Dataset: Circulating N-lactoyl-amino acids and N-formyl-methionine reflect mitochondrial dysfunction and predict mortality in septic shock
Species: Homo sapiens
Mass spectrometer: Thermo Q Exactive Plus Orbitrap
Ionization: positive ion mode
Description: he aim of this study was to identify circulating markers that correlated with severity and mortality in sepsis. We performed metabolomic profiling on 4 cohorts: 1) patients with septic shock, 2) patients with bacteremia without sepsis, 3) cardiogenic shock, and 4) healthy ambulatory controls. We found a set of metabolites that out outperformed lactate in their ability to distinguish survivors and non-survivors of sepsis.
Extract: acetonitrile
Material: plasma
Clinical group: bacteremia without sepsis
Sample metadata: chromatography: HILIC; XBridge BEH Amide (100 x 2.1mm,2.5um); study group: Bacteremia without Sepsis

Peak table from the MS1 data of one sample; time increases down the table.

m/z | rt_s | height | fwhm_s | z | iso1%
137.071 | 222 | 6.3e4 | 28 | - | -
126.055 | 222 | 6.1e4 | 17 | - | -
166.086 | 222 | 5.7e4 | 15 | - | -
145.061 | 222 | 5.5e4 | 10 | - | -
190.097 | 222 | 5.3e4 | 10 | - | -
198.043 | 222 | 5.3e4 | 6 | - | -
154.050 | 222 | 4.5e4 | 8 | - | -
101.060 | 222 | 4.3e4 | 26 | - | -
253.216 | 222 | 4.2e4 | 17 | - | -
107.049 | 222 | 4.2e4 | 7 | - | -
980.078 | 222 | 4.1e4 | 18 | - | -
715.128 | 222 | 4.0e4 | 14 | - | -
71.060 | 222 | 3.9e4 | 26 | - | -
346.038 | 222 | 3.8e4 | 14 | - | -
117.066 | 222 | 3.7e4 | 20 | - | -
181.072 | 223 | 1.1e6 | 11 | 1 | 8
74.096 | 223 | 8.3e5 | 32 | 1 | 5
217.107 | 223 | 4.8e5 | 5 | - | -
188.128 | 223 | 4.8e5 | 4 | - | -
240.102 | 223 | 4.4e5 | 8 | 1 | 18
157.072 | 223 | 3.1e5 | 12 | - | -
151.039 | 223 | 3.1e5 | 4 | - | -
204.087 | 223 | 2.8e5 | 8 | - | -
142.123 | 223 | 2.5e5 | 7 | - | -
235.118 | 223 | 2.1e5 | 5 | - | -
170.970 | 223 | 2.0e5 | 8 | - | -
239.091 | 223 | 1.7e5 | 7 | - | -
160.097 | 223 | 1.7e5 | 5 | - | -
155.056 | 223 | 1.7e5 | 6 | - | -
146.081 | 223 | 1.7e5 | 6 | - | -
123.055 | 223 | 1.5e5 | 16 | - | -
124.112 | 223 | 1.2e5 | 4 | - | -
153.091 | 223 | 1.0e5 | 5 | - | -
190.107 | 223 | 1.0e5 | 10 | - | -
194.081 | 223 | 9.8e4 | 6 | - | -
125.096 | 223 | 9.4e4 | 4 | - | -
536.133 | 223 | 9.3e4 | 10 | - | -
168.065 | 223 | 9.0e4 | 6 | - | -
152.047 | 223 | 8.9e4 | 8 | - | -
222.097 | 223 | 8.3e4 | 5 | - | -
500.285 | 223 | 8.0e4 | 5 | - | -
456.332 | 223 | 7.6e4 | 6 | - | -
152.107 | 223 | 7.4e4 | 4 | - | -
135.080 | 223 | 7.2e4 | 13 | - | -
155.070 | 223 | 6.9e4 | 26 | - | -
174.076 | 223 | 6.5e4 | 8 | - | -
171.101 | 223 | 5.0e4 | 11 | - | -
358.113 | 223 | 4.5e4 | 7 | - | -
154.044 | 223 | 3.9e4 | 5 | - | -
97.065 | 223 | 3.9e4 | 23 | - | -
182.048 | 224 | 2.3e5 | 5 | - | -
186.076 | 224 | 1.5e5 | 11 | - | -
153.041 | 224 | 1.5e5 | 8 | - | -
255.098 | 224 | 1.4e5 | 5 | - | -
113.060 | 224 | 1.2e5 | 6 | - | -
187.071 | 224 | 9.4e4 | 7 | - | -
272.185 | 224 | 9.3e4 | 10 | - | -
98.071 | 224 | 9.1e4 | 41 | - | -
97.076 | 224 | 7.9e4 | 13 | - | -
238.107 | 224 | 6.3e4 | 6 | - | -
216.069 | 224 | 5.9e4 | 12 | - | -
160.060 | 224 | 5.4e4 | 10 | - | -
156.102 | 224 | 3.8e4 | 11 | - | -
258.170 | 226 | 1.4e5 | 20 | - | -
102.066 | 226 | 1.2e5 | 10 | - | -
152.071 | 226 | 9.1e4 | 29 | - | -
229.155 | 226 | 6.2e4 | 6 | - | -
313.983 | 226 | 5.5e4 | 11 | - | -
190.144 | 226 | 5.2e4 | 10 | - | -
178.090 | 226 | 5.1e4 | 6 | - | -
268.075 | 227 | 1.2e6 | 7 | 1 | 11
271.092 | 227 | 6.7e5 | 7 | 1 | 13
175.071 | 227 | 3.3e5 | 7 | 1 | 20
286.140 | 227 | 2.3e5 | 7 | - | -
230.102 | 227 | 1.7e5 | 22 | - | -
357.075 | 227 | 1.6e5 | 5 | - | -
522.154 | 227 | 1.4e5 | 6 | - | -
483.343 | 227 | 1.2e5 | 6 | - | -
296.070 | 227 | 9.0e4 | 5 | - | -
301.118 | 227 | 7.4e4 | 10 | - | -
131.058 | 227 | 6.5e4 | 8 | - | -
361.165 | 227 | 5.7e4 | 6 | - | -
134.117 | 227 | 5.4e4 | 27 | - | -
210.062 | 227 | 3.8e4 | 6 | - | -
122.081 | 228 | 9.6e5 | 8 | 1 | 5
80.948 | 228 | 7.3e5 | 6 | - | -
244.065 | 228 | 5.5e5 | 5 | - | -
254.220 | 228 | 4.4e5 | 7 | - | -
538.149 | 228 | 3.9e5 | 7 | 1 | 24
85.028 | 228 | 2.8e5 | 7 | - | -
448.305 | 228 | 2.8e5 | 7 | 1 | 31
128.071 | 228 | 2.8e5 | 11 | - | -
104.071 | 228 | 2.4e5 | 31 | - | -
430.295 | 228 | 2.2e5 | 6 | 1 | 28
96.922 | 228 | 2.0e5 | 6 | - | -
256.224 | 228 | 1.7e5 | 6 | - | -
184.060 | 228 | 1.2e5 | 5 | - | -
210.076 | 228 | 1.1e5 | 6 | - | -
412.284 | 228 | 1.1e5 | 5 | - | -
89.035 | 228 | 1.1e5 | 8 | - | -
299.139 | 228 | 9.6e4 | 12 | - | -
187.096 | 228 | 9.2e4 | 6 | - | -
316.086 | 228 | 9.0e4 | 5 | - | -
132.102 | 228 | 6.1e4 | 13 | - | -
194.102 | 228 | 6.0e4 | 15 | - | -
312.155 | 228 | 5.8e4 | 11 | - | -
221.092 | 228 | 5.5e4 | 7 | - | -
205.086 | 228 | 5.4e4 | 11 | - | -
97.040 | 228 | 5.4e4 | 29 | - | -
146.980 | 228 | 5.2e4 | 15 | - | -
166.050 | 228 | 5.1e4 | 6 | - | -
239.106 | 228 | 4.7e4 | 13 | - | -
178.035 | 228 | 4.6e4 | 26 | - | -
275.106 | 228 | 4.4e4 | 8 | - | -
275.094 | 228 | 3.9e4 | 26 | - | -
393.223 | 228 | 3.9e4 | 5 | - | -
146.118 | 229 | 1.1e6 | 6 | - | -
466.316 | 229 | 7.5e5 | 6 | 1 | 28
100.112 | 229 | 7.3e5 | 6 | - | -
95.086 | 229 | 2.8e5 | 5 | - | -
337.142 | 229 | 2.7e5 | 8 | - | -
186.112 | 229 | 2.1e5 | 10 | - | -
180.102 | 229 | 1.8e5 | 6 | - | -
287.100 | 229 | 1.3e5 | 13 | - | -
408.179 | 229 | 1.2e5 | 7 | - | -
277.208 | 229 | 8.9e4 | 5 | - | -
180.087 | 229 | 8.0e4 | 6 | - | -
258.818 | 229 | 6.2e4 | 7 | - | -
343.005 | 229 | 6.2e4 | 26 | - | -
175.119 | 229 | 5.6e4 | 6 | - | -
364.142 | 229 | 5.3e4 | 27 | - | -
188.092 | 229 | 5.2e4 | 26 | - | -
198.051 | 229 | 4.4e4 | 5 | - | -
214.090 | 229 | 4.2e4 | 26 | - | -
659.834 | 230 | 9.1e5 | 5 | - | -
109.101 | 230 | 6.7e5 | 7 | - | -
162.055 | 230 | 2.7e5 | 5 | - | -
125.071 | 230 | 2.2e5 | 12 | - | -
137.046 | 230 | 2.1e5 | 6 | - | -
266.138 | 230 | 1.9e5 | 6 | - | -
256.820 | 230 | 1.4e5 | 7 | - | -
298.115 | 230 | 1.2e5 | 5 | - | -
98.919 | 230 | 9.2e4 | 14 | - | -
112.896 | 230 | 7.6e4 | 6 | - | -
314.147 | 230 | 5.2e4 | 31 | - | -
87.321 | 232 | 1.0e6 | 4 | - | -
436.244 | 232 | 9.7e5 | 5 | - | -
637.442 | 232 | 8.5e5 | 4 | 1 | 32
636.758 | 232 | 4.4e5 | 6 | - | -
271.075 | 232 | 2.8e5 | 5 | - | -
154.115 | 232 | 2.1e5 | 9 | - | -
89.071 | 232 | 9.3e4 | 32 | - | -
488.298 | 232 | 9.1e4 | 5 | - | -
96.089 | 233 | 5.0e5 | 5 | - | -
332.014 | 233 | 4.8e5 | 11 | - | -
173.370 | 233 | 3.4e5 | 8 | - | -
170.908 | 233 | 3.3e5 | 11 | - | -
274.055 | 233 | 3.2e5 | 9 | - | -
126.128 | 233 | 2.2e5 | 9 | - | -
508.268 | 233 | 1.9e5 | 11 | - | -
71.049 | 233 | 1.9e5 | 5 | - | -
276.053 | 233 | 1.5e5 | 11 | - | -
349.985 | 233 | 1.4e5 | 8 | - | -
423.199 | 233 | 1.2e5 | 6 | - | -
445.181 | 234 | 6.1e5 | 8 | 1 | 31
120.089 | 234 | 4.8e5 | 8 | - | -
136.112 | 234 | 4.7e5 | 9 | - | -
252.074 | 234 | 4.5e5 | 8 | - | -
81.070 | 234 | 4.2e5 | 8 | - | -
334.011 | 234 | 3.6e5 | 8 | - | -
82.945 | 234 | 3.1e5 | 17 | - | -
467.164 | 234 | 2.0e5 | 8 | - | -
254.071 | 234 | 1.7e5 | 7 | - | -
347.988 | 234 | 1.7e5 | 8 | - | -
196.133 | 234 | 1.4e5 | 11 | - | -
79.054 | 234 | 1.3e5 | 7 | - | -
786.598 | 234 | 1.1e5 | 9 | - | -
387.222 | 234 | 1.1e5 | 6 | - | -
118.065 | 235 | 1.0e6 | 9 | - | -
170.910 | 235 | 3.4e5 | 6 | - | -
112.112 | 235 | 3.2e5 | 7 | - | -
312.029 | 235 | 2.3e5 | 9 | - | -
117.070 | 235 | 2.0e5 | 8 | - | -
162.058 | 235 | 1.9e5 | 12 | - | -
74.060 | 235 | 1.3e5 | 28 | - | -
106.065 | 235 | 1.1e5 | 5 | - | -
172.056 | 236 | 9.3e5 | 9 | - | -
172.117 | 236 | 8.7e5 | 8 | - | -
110.096 | 236 | 4.5e5 | 9 | - | -
310.032 | 236 | 3.5e5 | 11 | - | -
195.149 | 236 | 2.4e5 | 9 | - | -
409.204 | 236 | 2.0e5 | 8 | - | -
92.037 | 236 | 1.1e5 | 18 | - | -
381.215 | 236 | 9.7e4 | 8 | - | -
107.086 | 236 | 7.7e4 | 12 | - | -
327.008 | 236 | 5.8e4 | 15 | - | -
236.998 | 238 | 1.8e5 | 6 | - | -
176.104 | 238 | 1.6e5 | 9 | - | -
285.192 | 238 | 1.6e5 | 11 | - | -
174.998 | 238 | 1.5e5 | 14 | - | -
